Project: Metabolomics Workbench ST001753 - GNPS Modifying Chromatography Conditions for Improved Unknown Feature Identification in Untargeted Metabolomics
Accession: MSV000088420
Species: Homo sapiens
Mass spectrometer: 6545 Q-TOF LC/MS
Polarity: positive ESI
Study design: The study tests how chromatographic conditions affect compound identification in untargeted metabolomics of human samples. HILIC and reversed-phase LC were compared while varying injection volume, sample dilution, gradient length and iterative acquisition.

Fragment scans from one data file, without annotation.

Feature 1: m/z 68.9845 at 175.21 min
over 50%	41.0377
10 to 50%	41.1848	55.9345

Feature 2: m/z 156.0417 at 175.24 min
over 50%	52.9476	56.9428	68.9335	82.9431
10 to 50%	51.9412	57.9362	83.9302	112.0517	114.9476	120.9526

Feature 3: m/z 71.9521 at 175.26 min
over 50%	44.0504	71.9517
10 to 50%	42.0341	55.0547	55.9353	56.0493	57.0586
up to 10%	45.0337

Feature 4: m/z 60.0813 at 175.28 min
over 50%	44.0505
10 to 50%	42.0353	43.0184	45.0578
up to 10%	43.0408	60.0798

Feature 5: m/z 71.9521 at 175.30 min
over 50%	42.0350	44.0501	55.9351	57.0581
10 to 50%	55.0551	56.0497	71.9529
up to 10%	55.4498	55.9568	70.0660

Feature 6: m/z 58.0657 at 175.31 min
over 50%	42.0344
10 to 50%	58.0661
up to 10%	43.0423

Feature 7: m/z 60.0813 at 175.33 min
over 50%	43.0180	44.0504	45.0576
10 to 50%	60.0826
up to 10%	42.0346

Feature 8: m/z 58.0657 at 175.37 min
over 50%	42.0354	43.0423	58.0639

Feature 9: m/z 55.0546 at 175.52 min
over 50%	53.9389
10 to 50%	54.9374
up to 10%	53.9744

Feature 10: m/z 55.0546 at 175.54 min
over 50%	53.0385

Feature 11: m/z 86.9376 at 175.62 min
over 50%	69.9340	70.9416
10 to 50%	41.0382	44.0126	46.0390	53.9387	59.0687
up to 10%	40.9689	56.9324

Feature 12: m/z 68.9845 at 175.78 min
over 50%	41.0382	42.0341	52.0190
10 to 50%	65.9643
up to 10%	41.0688

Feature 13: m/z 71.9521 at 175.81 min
over 50%	42.0344	44.0503	57.0580	71.9517
10 to 50%	55.0544	55.9356	55.9557	56.0500
up to 10%	70.0636

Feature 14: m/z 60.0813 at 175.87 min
over 50%	44.0504
10 to 50%	43.0175	45.0581	60.0813

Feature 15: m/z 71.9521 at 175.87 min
over 50%	44.0503	57.0580	71.9523
10 to 50%	42.0344	53.0387	55.0543	55.9357	56.0505	70.0642

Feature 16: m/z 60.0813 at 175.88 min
over 50%	44.0505
10 to 50%	42.0344	43.0180	45.0573	60.0813
up to 10%	49.9874

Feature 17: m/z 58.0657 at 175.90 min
over 50%	42.0341	58.0653
10 to 50%	43.0405

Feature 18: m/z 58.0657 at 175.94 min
over 50%	42.0341	43.0417	58.0655

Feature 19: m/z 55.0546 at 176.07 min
over 50%	40.0187

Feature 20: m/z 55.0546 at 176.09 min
over 50%	53.9395
10 to 50%	54.9374	54.9476

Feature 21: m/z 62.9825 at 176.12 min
over 50%	45.0166
up to 10%	45.0403

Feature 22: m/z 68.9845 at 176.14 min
over 50%	55.9347	65.9640
10 to 50%	41.1350	68.9841

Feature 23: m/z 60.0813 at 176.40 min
over 50%	44.0501
10 to 50%	43.0188	45.0576	60.0807
up to 10%	44.0126	45.0208

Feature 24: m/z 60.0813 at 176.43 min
over 50%	44.0505
10 to 50%	42.0347	43.0182	45.0576
up to 10%	58.0634

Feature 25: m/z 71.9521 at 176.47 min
over 50%	44.0503	57.0575
10 to 50%	42.0342	55.0544	56.0502	70.0653	71.9515
up to 10%	43.9527	53.0395	55.9352

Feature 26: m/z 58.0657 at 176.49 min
over 50%	42.0340	58.0653
10 to 50%	56.0489

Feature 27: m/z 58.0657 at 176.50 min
over 50%	42.0339	43.0423
10 to 50%	44.0501	56.0497	58.0659

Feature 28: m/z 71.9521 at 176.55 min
over 50%	44.0501
10 to 50%	42.0349	56.0506	57.0580	71.9523
up to 10%	55.0539	55.9578

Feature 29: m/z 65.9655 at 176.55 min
over 50%	65.9409	65.9661
10 to 50%	66.0346
up to 10%	66.3290

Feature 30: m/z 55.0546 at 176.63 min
over 50%	53.9379	54.9366
10 to 50%	55.0127
up to 10%	53.9683	54.9678
